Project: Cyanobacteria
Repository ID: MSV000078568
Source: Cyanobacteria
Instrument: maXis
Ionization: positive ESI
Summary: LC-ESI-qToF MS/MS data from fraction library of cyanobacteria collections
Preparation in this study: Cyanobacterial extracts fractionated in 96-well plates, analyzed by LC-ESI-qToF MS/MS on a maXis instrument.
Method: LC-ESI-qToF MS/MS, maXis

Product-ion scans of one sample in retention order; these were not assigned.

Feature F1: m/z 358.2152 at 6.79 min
m/z	intensité
147.0785	0.06
167.0916	0.07
180.9114	0.08
184.0760	0.07
185.0656	0.06
187.1400	0.07
191.0646	0.07
206.0264	0.08
221.2306	0.07
246.1196	0.07
247.1574	0.08
258.2812	0.07
264.9674	0.06
301.1359	0.06
341.1854	0.08
356.2669	0.05
358.2152	1.00

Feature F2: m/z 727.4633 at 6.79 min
m/z	intensité
165.0960	0.03
173.0952	0.04
183.0674	0.03
184.0760	0.04
203.1058	0.03
226.9526	0.05
232.0966	0.03
311.1403	0.05
311.9202	0.03
313.2729	0.03
358.2155	0.03
364.1729	0.04
373.2185	0.04
374.1958	0.04
387.3142	0.03
388.2469	0.03
460.2329	0.03
470.3128	0.04
549.3978	0.03
550.3837	0.03
599.2437	0.03
599.8139	0.04
663.6288	0.04
684.0929	0.03
693.3326	0.03
724.9186	0.03
725.3903	0.03
727.4582	1.00

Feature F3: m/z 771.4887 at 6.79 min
m/z	intensité
189.1218	0.07
225.1989	0.07
236.1560	0.05
259.0888	0.05
291.2304	0.08
313.2750	0.05
331.0564	0.05
334.9207	0.06
358.2189	0.05
378.1486	0.05
408.3239	0.05
431.3257	0.06
437.1820	0.06
458.0408	0.05
459.3409	0.08
523.2698	0.06
535.9800	0.06
611.3382	0.05
616.2988	0.05
638.2608	0.06
652.4174	0.06
671.7803	0.06
727.8582	0.06
732.0524	0.06
750.5195	0.09
767.3685	0.05
768.2509	0.06
771.4864	1.00

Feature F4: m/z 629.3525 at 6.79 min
m/z	intensité
127.0371	0.05
138.0633	0.06
151.1419	0.06
155.0302	0.06
173.0010	0.05
183.0647	0.05
185.0385	0.05
185.1279	0.05
221.1198	0.06
225.1004	0.06
235.1264	0.05
239.2398	0.05
243.0878	0.05
271.1259	0.06
313.2736	0.14
314.2791	0.08
320.0145	0.05
331.1505	0.06
349.0980	0.05
373.1071	0.09
375.1281	0.06
494.1040	0.05
497.3083	0.10
498.3107	0.09
502.2779	0.06
522.2651	0.05
529.0175	0.06
629.3508	1.00

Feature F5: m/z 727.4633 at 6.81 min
m/z	intensité
133.1041	0.02
181.1578	0.02
219.1060	0.03
290.0903	0.02
303.1390	0.02
313.2786	0.03
314.2911	0.02
331.0963	0.02
345.2081	0.03
360.2196	0.04
381.1502	0.03
388.1882	0.02
390.2604	0.03
453.2911	0.03
463.0381	0.02
473.1919	0.02
525.7997	0.02
527.3016	0.02
536.2659	0.02
549.3734	0.03
594.1973	0.02
637.2707	0.02
646.8779	0.02
664.2136	0.02
684.4054	0.02
711.1486	0.02
725.7817	0.02
727.4599	1.00

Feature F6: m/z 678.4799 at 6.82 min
m/z	intensité
140.0771	0.31
171.1187	0.25
177.1195	0.27
193.1197	0.26
199.0952	0.29
210.8682	0.26
247.2043	0.23
271.1522	0.25
273.1550	0.23
313.2743	0.74
342.2119	0.22
358.2080	0.26
393.1843	0.23
409.1086	0.27
439.0763	0.23
439.3889	0.23
458.2965	0.22
475.7541	0.22
520.2512	0.30
521.2777	0.23
521.7504	0.28
565.2079	0.23
579.1425	0.23
597.3209	0.35
619.2026	0.24
629.6916	0.26
676.9022	0.25
678.4786	1.00

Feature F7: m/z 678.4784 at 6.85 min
m/z	intensité
123.0380	0.67
171.0823	0.65
173.1424	0.65
229.1196	0.59
237.0868	0.63
262.0404	0.59
263.1241	0.57
263.1919	0.59
313.2751	0.76
327.1931	0.62
362.1704	0.67
376.2160	0.57
377.2359	0.90
398.2401	0.87
419.0879	0.94
421.1439	0.81
437.3319	0.60
440.2461	0.70
443.1071	0.57
447.2898	0.57
468.2004	0.94
481.2921	0.59
525.1064	1.00
580.8489	0.75
627.8052	0.63
659.4928	0.62
664.6857	0.92
678.4734	0.94

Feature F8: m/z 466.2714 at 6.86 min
m/z	intensité
174.0889	0.09
184.0623	0.10
185.1304	0.07
186.9247	0.09
193.0421	0.07
209.0885	0.07
238.0190	0.07
268.2722	0.07
271.1723	0.07
274.1523	0.08
298.2860	0.09
301.1494	0.09
323.0799	0.08
328.1833	0.08
332.2993	0.10
345.1855	0.07
356.0862	0.08
386.6638	0.09
388.2544	0.10
423.2085	0.07
435.3192	0.07
453.1338	0.08
463.2994	0.22
463.4145	0.07
463.7784	0.08
464.1475	0.07
464.3049	0.16
466.2698	1.00

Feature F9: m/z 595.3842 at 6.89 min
m/z	intensité
142.0556	0.01
157.0613	0.01
201.1250	0.01
215.0883	0.01
250.0914	0.01
254.9493	0.01
280.8729	0.01
307.3217	0.01
313.2798	0.01
321.1653	0.01
328.1618	0.01
363.1479	0.01
375.2010	0.02
387.2042	0.01
389.0550	0.01
403.0681	0.01
418.2201	0.01
448.1610	0.01
463.2005	0.01
469.2312	0.01
469.2772	0.01
509.2671	0.02
519.1664	0.01
521.3045	0.01
523.2922	0.01
571.3278	0.01
592.4563	0.01
595.3812	1.00

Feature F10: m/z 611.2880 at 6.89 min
m/z	intensité
192.1113	0.07
290.1172	0.06
292.1479	0.07
313.2671	0.12
419.2464	0.09
430.2100	0.06
447.2346	0.06
467.2855	0.06
478.2052	0.06
481.2149	0.06
488.8310	0.06
494.2408	0.08
495.1306	0.06
495.2327	0.07
509.2281	0.12
510.2063	0.07
524.2482	0.07
567.2618	0.15
568.2627	0.13
576.5202	0.06
582.2678	0.09
582.3016	0.07
583.2509	0.08
593.2822	0.11
596.2593	0.28
597.2664	0.06
608.4083	0.07
611.2863	1.00

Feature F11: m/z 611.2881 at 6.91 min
m/z	intensité
145.0507	0.08
184.0759	0.08
185.0757	0.08
301.1669	0.08
311.2491	0.09
316.0605	0.09
325.1405	0.08
385.2527	0.10
387.2436	0.08
430.1691	0.08
445.0573	0.08
465.2420	0.08
495.2353	0.21
496.2510	0.10
497.2472	0.10
506.2351	0.09
508.2524	0.08
509.2374	0.16
510.2435	0.15
522.2277	0.08
537.3494	0.08
567.2664	0.19
568.2739	0.08
596.2578	0.20
598.2603	0.09
608.4185	0.09
609.3026	0.09
611.2871	1.00

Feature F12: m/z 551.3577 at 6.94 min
m/z	intensité
115.9612	0.02
142.0611	0.02
147.1147	0.01
186.0861	0.01
199.0878	0.01
215.0905	0.02
218.0761	0.01
219.1532	0.01
227.1250	0.01
243.1207	0.01
288.1715	0.01
303.1415	0.02
308.1461	0.01
324.0792	0.01
327.0167	0.01
425.2103	0.01
426.2181	0.01
475.3375	0.01
487.2399	0.01
504.7120	0.01
508.0890	0.01
511.3036	0.02
517.5628	0.01
520.2014	0.02
548.1298	0.01
548.1718	0.01
549.2493	0.01
551.3550	1.00

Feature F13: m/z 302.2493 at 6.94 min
m/z	intensité
96.0021	0.06
96.0408	0.05
110.0573	0.11
122.0553	0.04
123.1216	0.05
124.0711	0.07
133.1110	0.04
147.1099	0.05
150.0892	0.05
157.1014	0.06
166.1245	0.17
167.1277	0.05
178.0292	0.05
180.1369	0.11
181.1413	0.05
182.1570	0.05
185.1334	0.04
192.1385	0.03
193.1447	0.05
193.9726	0.04
232.1743	0.09
237.1604	0.05
260.2072	0.04
299.9835	0.05
300.2283	0.06
302.2485	1.00

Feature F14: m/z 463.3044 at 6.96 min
m/z	intensité
111.0443	0.04
118.0776	0.05
127.0327	0.04
155.0030	0.04
161.1333	0.04
169.1044	0.03
188.0669	0.07
199.0949	0.06
205.1931	0.04
231.0578	0.04
231.1516	0.04
239.0183	0.03
239.2522	0.04
242.1207	0.03
250.1295	0.04
254.9973	0.04
312.1629	0.05
318.1411	0.04
337.1623	0.05
364.8951	0.04
377.1923	0.03
419.1857	0.04
433.2169	0.04
460.3972	0.12
460.7028	0.04
461.2840	0.06
461.4044	0.10
463.3021	1.00

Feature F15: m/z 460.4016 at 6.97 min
m/z	intensité
133.0490	0.11
143.0014	0.14
145.1131	0.14
156.0778	0.12
187.1427	0.11
206.9331	0.12
215.0850	0.11
216.1816	0.13
219.1001	0.11
221.8456	0.12
223.0686	0.12
227.1476	0.13
248.7840	0.14
315.1802	0.12
323.9932	0.11
337.1647	0.11
338.0788	0.12
341.1451	0.12
374.8777	0.11
376.1543	0.12
377.1923	0.27
381.1231	0.12
384.2144	0.12
407.4960	0.11
424.7787	0.12
424.9879	0.13
439.3738	0.11
460.3990	1.00

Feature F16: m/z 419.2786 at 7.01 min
m/z	intensité
101.8672	0.01
127.0260	0.01
127.0417	0.01
145.0508	0.02
188.1188	0.01
199.0672	0.01
209.1320	0.01
275.1555	0.01
276.2064	0.01
278.9386	0.02
293.1371	0.01
324.2302	0.01
332.9714	0.01
333.1675	0.01
351.1428	0.01
357.2445	0.02
360.2338	0.01
374.8701	0.01
376.2393	0.01
384.7648	0.01
391.2294	0.01
397.2003	0.01
398.2681	0.01
400.1888	0.01
405.2132	0.01
416.2489	0.01
417.7608	0.02
419.2778	1.00

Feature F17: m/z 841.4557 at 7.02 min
m/z	intensité
95.0878	0.07
174.0997	0.07
205.0763	0.06
226.9486	0.10
258.2526	0.07
300.0698	0.08
307.2000	0.07
313.2762	0.08
321.1123	0.06
347.1030	0.07
362.9550	0.06
405.1251	0.07
408.1955	0.07
446.2172	0.07
492.2789	0.06
545.2216	0.07
574.3630	0.07
588.8004	0.07
597.2288	0.08
633.9392	0.06
634.5658	0.07
659.3636	0.16
660.3658	0.08
661.3650	0.07
687.3455	0.07
712.3330	0.07
766.7296	0.07
841.4526	1.00

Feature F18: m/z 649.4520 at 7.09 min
m/z	intensité
106.9509	0.05
123.0400	0.05
139.1152	0.05
167.1094	0.05
184.0721	0.06
188.0721	0.05
212.9860	0.04
226.9477	0.04
242.9294	0.04
244.1251	0.05
303.2253	0.04
315.0844	0.04
336.9485	0.05
339.1661	0.05
343.1179	0.04
406.2589	0.06
419.8741	0.04
469.1995	0.05
478.2878	0.05
487.4765	0.04
492.2339	0.05
504.4207	0.04
546.2947	0.04
592.0057	0.04
628.1287	0.04
645.3140	0.04
647.4356	0.05
649.4487	1.00

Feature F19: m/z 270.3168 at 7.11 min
m/z	intensité
161.0625	0.05
169.0965	0.04
173.0952	0.04
187.1426	0.04
190.0042	0.04
195.1746	0.04
215.1176	0.05
216.1317	0.05
225.0914	0.04
225.2268	0.12
226.1886	0.04
226.9855	0.04
239.1167	0.04
241.0657	0.04
253.1357	0.04
268.3148	0.04
270.3158	1.00

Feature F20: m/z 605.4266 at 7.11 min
m/z	intensité
119.0832	0.08
149.0644	0.06
158.9979	0.06
165.1318	0.06
217.0867	0.06
220.9392	0.09
265.2526	0.08
296.1897	0.08
309.1984	0.07
324.2295	0.06
329.1615	0.08
362.1929	0.08
366.2343	0.06
380.3051	0.14
380.3462	0.08
386.1790	0.07
395.4091	0.06
456.1812	0.07
494.9670	0.08
525.0331	0.06
528.3126	0.08
583.1389	0.06
584.3700	0.06
585.3230	0.06
605.4248	1.00

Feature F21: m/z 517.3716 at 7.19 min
m/z	intensité
132.9823	0.04
142.1196	0.05
152.1147	0.04
198.0936	0.04
221.0810	0.04
221.2379	0.06
226.9562	0.04
301.2080	0.04
310.2008	0.05
313.1618	0.05
325.2729	0.05
359.2253	0.04
359.2932	0.04
393.2034	0.05
400.1005	0.04
424.2203	0.05
448.2830	0.06
487.2435	0.05
490.8571	0.04
500.3786	0.04
501.1895	0.04
505.2702	0.05
513.2784	0.05
514.3318	0.05
515.2921	0.06
515.3484	0.05
515.7162	0.05
517.3698	1.00

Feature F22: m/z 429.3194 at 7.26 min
m/z	intensité
137.1316	0.08
185.0383	0.07
189.1626	0.07
201.0289	0.08
205.1272	0.11
209.1258	0.09
217.1186	0.10
271.1517	0.09
294.9370	0.09
313.2731	0.09
383.3364	0.09
384.2059	0.07
408.2267	0.08
411.3148	0.05
416.5120	0.07
429.3172	1.00

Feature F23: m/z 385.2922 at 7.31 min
m/z	intensité
149.9526	0.05
155.0822	0.04
163.0793	0.05
168.0887	0.05
184.0705	0.04
191.1086	0.04
195.1134	0.04
217.0867	0.04
223.1041	0.04
232.1087	0.04
239.1567	0.04
258.1533	0.04
278.1379	0.04
280.1364	0.05
305.0721	0.04
308.0585	0.04
313.6660	0.05
329.9889	0.05
330.3469	0.04
343.1992	0.04
345.2117	0.04
346.8740	0.04
357.2028	0.05
364.2146	0.06
364.3020	0.04
382.2801	0.07
383.2185	0.12
385.2923	1.00

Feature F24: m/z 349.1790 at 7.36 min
m/z	intensité
126.0944	0.07
150.0843	0.07
151.1080	0.06
161.0946	0.06
169.1509	0.06
177.1592	0.09
188.0095	0.07
193.1252	0.07
214.0476	0.07
223.1487	0.06
235.1260	0.17
253.1286	0.08
261.1519	0.06
269.1065	0.11
270.3185	0.18
273.1469	0.07
276.1929	0.07
277.2789	0.06
280.8997	0.08
291.1590	0.06
298.9845	0.07
306.0741	0.08
309.2999	0.07
333.2763	0.06
346.2812	0.06
347.2147	0.09
347.2538	0.06
349.1775	1.00

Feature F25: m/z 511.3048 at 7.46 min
m/z	intensité
104.1070	0.07
146.0519	0.05
158.9677	0.06
160.0033	0.05
163.0716	0.06
170.9936	0.05
184.0759	0.05
187.9684	0.05
219.0604	0.06
250.9199	0.05
327.1574	0.12
328.1575	0.06
329.1613	0.05
349.1722	0.06
367.2023	0.06
373.1991	0.08
395.2178	0.05
409.2360	0.07
424.2487	0.11
428.2309	0.06
431.2157	0.05
434.2487	0.06
438.7186	0.05
448.1906	0.06
457.2912	0.06
483.5692	0.05
508.2096	0.05
511.3031	1.00

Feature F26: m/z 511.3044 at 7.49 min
m/z	intensité
146.9746	0.03
184.8949	0.03
220.0695	0.03
226.9613	0.03
233.0757	0.05
284.1008	0.03
308.0967	0.03
327.1573	0.12
353.1680	0.08
364.1498	0.03
368.2708	0.03
381.2027	0.04
388.9528	0.03
392.1899	0.03
395.2176	0.06
410.2419	0.05
424.2572	0.11
425.2642	0.06
432.7484	0.03
436.2298	0.03
436.7156	0.03
457.2527	0.03
475.2545	0.03
483.2540	0.03
504.7650	0.03
509.2602	0.05
509.4395	0.03
511.3029	1.00

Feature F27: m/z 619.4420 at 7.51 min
m/z	intensité
121.0766	0.09
130.0631	0.09
223.1249	0.07
226.9572	0.10
227.0875	0.07
246.9884	0.09
262.9045	0.07
270.1404	0.09
278.1977	0.09
279.1578	0.08
298.1763	0.08
313.2711	0.11
321.2464	0.09
337.3033	0.07
375.1280	0.09
375.1935	0.08
375.2475	0.07
381.2978	0.08
396.9105	0.08
409.1205	0.08
413.2087	0.09
437.3317	0.08
455.3229	0.07
457.4314	0.08
460.4420	0.07
579.1998	0.07
612.5049	0.08
619.4384	1.00

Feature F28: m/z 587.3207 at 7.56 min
m/z	intensité
191.0784	0.02
211.1978	0.02
223.1012	0.02
285.8583	0.02
299.2014	0.03
336.8940	0.02
340.2633	0.02
377.2600	0.02
409.2354	0.02
449.2748	0.03
450.3023	0.03
461.2708	0.02
468.2926	0.02
479.2771	0.03
480.2707	0.03
508.5330	0.02
509.2847	0.06
510.2927	0.04
511.3024	0.11
512.3055	0.05
515.7846	0.02
527.3002	0.07
528.3100	0.03
583.9275	0.03
584.3074	0.02
584.5769	0.02
584.8138	0.04
587.3190	1.00

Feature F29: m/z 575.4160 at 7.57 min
m/z	intensité
99.0485	0.06
159.1284	0.06
183.0324	0.05
226.9585	0.06
233.0861	0.06
243.0861	0.06
278.1711	0.06
288.9320	0.05
308.1983	0.07
313.2749	0.06
354.1999	0.06
414.1884	0.05
414.4395	0.07
431.3422	0.06
441.8928	0.06
446.7341	0.07
457.3510	0.06
473.9671	0.05
477.3050	0.05
478.7279	0.08
479.2855	0.05
495.3125	0.05
495.4099	0.06
511.2995	0.15
556.3613	0.05
559.4028	0.08
573.1659	0.06
575.4126	1.00

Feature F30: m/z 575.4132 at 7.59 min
m/z	intensité
197.1930	0.05
201.0914	0.05
215.0506	0.07
226.9459	0.05
313.2691	0.10
314.2710	0.07
393.1726	0.05
395.2234	0.05
423.2501	0.06
444.1720	0.05
463.2397	0.06
464.8388	0.05
473.2675	0.07
486.1511	0.05
489.4171	0.07
494.6884	0.05
511.2208	0.06
511.3056	0.18
512.2969	0.08
519.3983	0.05
529.9796	0.05
545.2726	0.05
550.2661	0.07
559.7939	0.06
571.7806	0.06
573.2426	0.05
573.3469	0.08
575.4127	1.00

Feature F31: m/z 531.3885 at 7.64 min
m/z	intensité
137.1364	0.06
150.0354	0.06
176.9605	0.07
189.1108	0.07
213.0732	0.06
228.0632	0.07
243.9418	0.08
255.0765	0.07
288.2422	0.06
313.2691	0.06
318.6984	0.06
348.2802	0.08
355.1968	0.06
369.0926	0.06
397.2654	0.06
420.6781	0.06
429.1623	0.06
430.9123	0.06
439.2274	0.06
445.6955	0.06
451.2168	0.06
471.7510	0.06
516.3451	0.06
521.7273	0.07
529.2709	0.11
529.3312	0.06
529.3755	0.08
531.3857	1.00

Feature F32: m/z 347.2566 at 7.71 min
m/z	intensité
117.0309	0.08
144.0887	0.08
193.1638	0.08
257.7280	0.10
267.1940	0.12
273.1812	0.08
293.2751	0.09
301.1150	0.10
323.2554	0.11
327.2576	0.10
329.9237	0.09
345.2021	0.06
345.2433	0.10
345.3003	0.09
347.2548	1.00

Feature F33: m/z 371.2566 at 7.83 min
m/z	intensité
135.0536	0.07
158.8974	0.06
170.9337	0.09
176.1036	0.09
181.0826	0.06
183.1157	0.06
192.0230	0.06
194.0999	0.06
205.0589	0.06
217.9995	0.06
228.1864	0.06
244.1438	0.06
247.2479	0.06
254.1110	0.06
254.2855	0.06
256.1742	0.06
258.2746	0.08
259.1710	0.06
299.2356	0.08
301.0562	0.07
323.9068	0.06
330.9981	0.06
333.2106	0.08
338.7814	0.07
353.2750	0.06
364.4461	0.09
369.2364	0.23
371.2544	1.00

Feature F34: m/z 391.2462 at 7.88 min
m/z	intensité
121.0984	0.03
127.0796	0.03
144.1053	0.04
146.1096	0.03
150.0281	0.03
151.0977	0.04
152.0656	0.03
161.1179	0.04
167.0245	0.03
177.1166	0.04
179.0771	0.03
192.0892	0.03
248.1594	0.04
250.1826	0.03
262.1781	0.18
263.1730	0.06
266.1705	0.03
279.1909	0.03
303.1637	0.04
319.1567	0.03
321.2080	0.03
323.2466	0.06
340.1822	0.04
341.1877	0.04
363.4247	0.03
389.1647	0.03
389.2652	0.07
391.2454	1.00

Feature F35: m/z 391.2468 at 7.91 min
m/z	intensité
136.9243	0.04
150.0891	0.04
166.0870	0.04
171.1342	0.04
178.0662	0.04
195.1216	0.04
208.1313	0.04
220.9421	0.04
262.1776	0.21
263.2000	0.06
274.7888	0.04
291.1860	0.04
292.8253	0.04
321.2438	0.04
322.2791	0.04
323.2517	0.04
325.2708	0.04
330.1912	0.04
333.1998	0.04
335.7185	0.04
339.7676	0.04
343.1400	0.04
347.2001	0.04
347.2631	0.04
373.7144	0.04
375.3167	0.04
389.2650	0.05
391.2454	1.00

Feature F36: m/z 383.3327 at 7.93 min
m/z	intensité
95.0837	0.07
100.1090	0.07
114.0891	0.08
153.1302	0.07
160.1241	0.09
178.0582	0.07
179.0687	0.15
180.0690	0.07
193.1942	0.07
211.1484	0.07
213.1777	0.08
219.0983	0.07
225.1629	0.08
228.1443	0.08
229.1555	0.15
233.1223	0.09
271.2502	0.09
293.2805	0.17
294.2881	0.08
295.3407	0.08
326.2932	0.09
365.3168	0.36
367.2267	0.07
367.3220	0.20
372.2115	0.09
381.2634	0.11
381.2986	0.12
383.3279	1.00

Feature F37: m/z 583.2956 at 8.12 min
m/z	intensité
155.0077	0.08
179.1194	0.09
226.9523	0.07
278.0945	0.07
310.8908	0.10
313.2723	0.14
325.2745	0.08
326.2054	0.09
333.1815	0.07
371.2252	0.07
385.1859	0.07
395.2231	0.07
421.2329	0.10
423.2176	0.20
424.2277	0.07
425.2212	0.07
438.2380	0.07
447.9233	0.09
481.2241	0.10
482.2613	0.08
493.2588	0.08
494.2666	0.10
496.2491	0.21
555.2579	0.16
556.2550	0.11
579.9706	0.09
581.3073	0.29
583.2945	1.00

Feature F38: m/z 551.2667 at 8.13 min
m/z	intensité
213.1313	0.08
225.0226	0.08
231.0576	0.07
250.1261	0.09
362.3216	0.07
375.2088	0.09
398.8398	0.13
434.0247	0.07
450.1816	0.08
450.2471	0.08
453.2568	0.09
460.2206	0.09
460.2625	0.09
461.2165	0.09
462.2116	0.09
473.2392	0.09
477.2257	0.15
488.2988	0.07
494.2674	0.07
495.2778	0.08
522.2229	0.08
523.2750	0.11
524.2807	0.13
526.9866	0.08
528.4908	0.07
533.2540	0.28
534.2513	0.14
551.2638	1.00

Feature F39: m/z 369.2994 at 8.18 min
m/z	intensité
104.1029	0.01
131.0910	0.02
135.0583	0.01
144.0934	0.01
145.1033	0.01
156.1049	0.01
220.0554	0.01
230.1327	0.01
264.3002	0.02
269.2249	0.01
281.1998	0.01
298.2104	0.01
302.1622	0.01
322.3648	0.01
327.2198	0.01
328.2375	0.01
347.7528	0.01
349.2613	0.01
350.2723	0.01
351.1832	0.01
353.1366	0.01
366.4093	0.01
367.1678	0.01
367.2288	0.03
367.2817	0.02
367.6561	0.01
367.7172	0.01
369.2976	1.00

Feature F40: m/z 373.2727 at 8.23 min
m/z	intensité
131.0842	0.13
147.1098	0.08
175.0909	0.08
176.0218	0.11
201.1278	0.10
246.9570	0.08
249.2266	0.11
267.1814	0.10
285.0041	0.08
309.7059	0.11
329.7646	0.08
332.2596	0.11
335.0370	0.08
343.2175	0.08
370.2932	0.08
370.3210	0.10
371.1411	0.08
371.1746	0.05
371.2522	0.51
371.3214	0.08
373.2698	1.00

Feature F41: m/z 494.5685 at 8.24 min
m/z	intensité
121.0677	0.08
221.1966	0.08
224.0117	0.07
226.9526	0.13
238.2648	0.11
243.9542	0.10
288.9218	0.11
290.1443	0.07
313.2712	0.08
315.1940	0.07
321.1083	0.09
330.2274	0.06
355.2606	0.07
357.8424	0.10
358.1776	0.07
376.7834	0.07
383.1770	0.08
387.2395	0.07
387.8860	0.08
425.2214	0.07
446.0947	0.09
451.2883	0.08
451.3184	0.09
452.2362	0.06
460.5529	0.06
465.7527	0.07
475.4108	0.10
494.5649	1.00

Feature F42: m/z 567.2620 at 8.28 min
m/z	intensité
120.0820	0.06
165.1265	0.05
198.1076	0.06
226.0267	0.05
268.1190	0.06
299.1374	0.07
362.9261	0.07
388.2252	0.07
430.9078	0.06
435.2129	0.07
450.2478	0.10
451.2255	0.07
465.2327	0.08
466.2312	0.10
476.2243	0.07
477.2591	0.06
479.2065	0.07
479.2850	0.06
494.2579	0.13
509.2068	0.08
523.2277	0.06
523.2672	0.18
538.2556	0.10
539.2542	0.18
541.0859	0.05
549.2473	0.08
550.2480	0.15
567.2592	1.00

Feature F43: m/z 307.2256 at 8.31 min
m/z	intensité
133.0280	0.09
135.1113	0.07
181.0502	0.09
184.0485	0.06
186.1361	0.08
219.2144	0.07
229.2515	0.07
251.1906	0.06
271.2006	0.06
284.1104	0.07
305.1503	0.06
305.1812	0.10
307.2245	1.00

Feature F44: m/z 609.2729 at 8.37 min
m/z	intensité
264.2676	0.08
286.3011	0.08
294.1820	0.09
325.2799	0.10
406.2706	0.12
455.2288	0.09
476.2215	0.16
478.2296	0.09
479.2498	0.08
480.1173	0.13
490.2353	0.09
495.2744	0.08
499.2050	0.10
504.2505	0.12
513.2342	0.08
521.2219	0.12
531.2307	0.13
533.0388	0.09
542.3983	0.08
549.2568	0.15
550.2507	0.10
559.2266	0.18
560.2438	0.17
575.8794	0.11
577.2442	0.11
587.3510	0.09
607.5342	0.08
609.2690	1.00

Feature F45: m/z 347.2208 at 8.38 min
m/z	intensité
192.1142	0.05
247.1304	0.09
345.2410	1.00
347.2208	0.42

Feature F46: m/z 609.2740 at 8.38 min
m/z	intensité
304.2592	0.05
325.2679	0.07
463.2299	0.09
475.2123	0.12
476.2161	0.09
477.2242	0.14
478.2246	0.06
485.2325	0.06
486.1929	0.06
488.2198	0.07
489.2274	0.08
499.2103	0.07
503.2410	0.06
504.2584	0.08
505.2170	0.07
515.2374	0.07
521.2585	0.08
531.2399	0.09
532.2391	0.11
535.2398	0.07
550.2585	0.10
551.2615	0.05
559.2364	0.22
560.2416	0.09
564.2759	0.08
591.2634	0.20
607.4107	0.06
609.2708	1.00

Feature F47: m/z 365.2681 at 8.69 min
m/z	intensité
149.0944	0.25
150.0976	0.05
153.1274	0.04
193.1178	0.09
222.1564	0.24
223.1734	0.04
234.1714	0.04
235.1165	0.05
237.1435	0.05
239.1683	0.04
250.1570	0.04
251.1604	0.11
258.1589	0.04
262.1548	0.06
263.1610	0.89
264.1652	0.16
279.2169	0.04
286.3038	0.05
291.1841	0.08
292.1711	0.04
294.9605	0.04
299.1973	0.06
308.6728	0.04
336.1957	0.04
347.2511	0.10
348.2667	0.06
363.2926	0.07
365.2649	1.00

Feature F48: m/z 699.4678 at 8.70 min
m/z	intensité
145.0501	0.06
149.1296	0.05
185.0650	0.06
220.9327	0.06
226.9559	0.06
255.1331	0.06
261.1286	0.06
287.1916	0.06
313.2722	0.08
370.3009	0.06
430.9141	0.08
443.2245	0.21
444.2255	0.08
449.3237	0.07
453.2769	0.08
475.3229	0.06
479.3146	0.06
497.3038	0.19
498.4343	0.06
505.3946	0.05
505.8914	0.05
517.2668	0.07
581.3412	0.06
593.2933	0.06
669.4796	0.07
694.3296	0.06
697.8290	0.06
699.4635	1.00

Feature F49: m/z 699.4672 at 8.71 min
m/z	intensité
142.0838	0.02
145.1055	0.02
148.1106	0.02
167.1760	0.02
191.1467	0.02
226.9536	0.02
255.1586	0.02
259.1972	0.02
261.2155	0.02
270.0023	0.02
281.1721	0.02
295.1658	0.02
313.2754	0.05
331.2112	0.02
384.2133	0.02
416.2354	0.02
430.9170	0.05
443.2236	0.12
444.2344	0.05
448.7376	0.02
497.3026	0.03
498.3008	0.02
522.5767	0.02
561.8754	0.02
567.8118	0.02
604.5302	0.02
697.4371	0.03
699.4627	1.00

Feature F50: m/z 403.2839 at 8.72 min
m/z	intensité
162.8604	0.06
173.9731	0.07
218.1284	0.08
269.2310	0.06
285.0102	0.07
305.2382	0.08
339.2829	0.06
391.7204	0.07
400.2154	0.06
400.3189	0.07
400.7053	0.06
401.2966	0.13
401.7578	0.05
403.2805	1.00

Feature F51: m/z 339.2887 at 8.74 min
m/z	intensité
120.0885	0.07
133.9838	0.07
139.1104	0.09
153.1572	0.08
171.0611	0.07
209.0912	0.11
242.9230	0.07
274.8941	0.08
279.0743	0.09
285.2861	0.08
298.1484	0.10
299.1562	0.08
305.2489	0.07
308.9005	0.07
311.1889	0.07
313.1652	0.08
320.6516	0.10
323.1691	0.07
336.1487	0.08
337.2004	0.08
339.2870	1.00
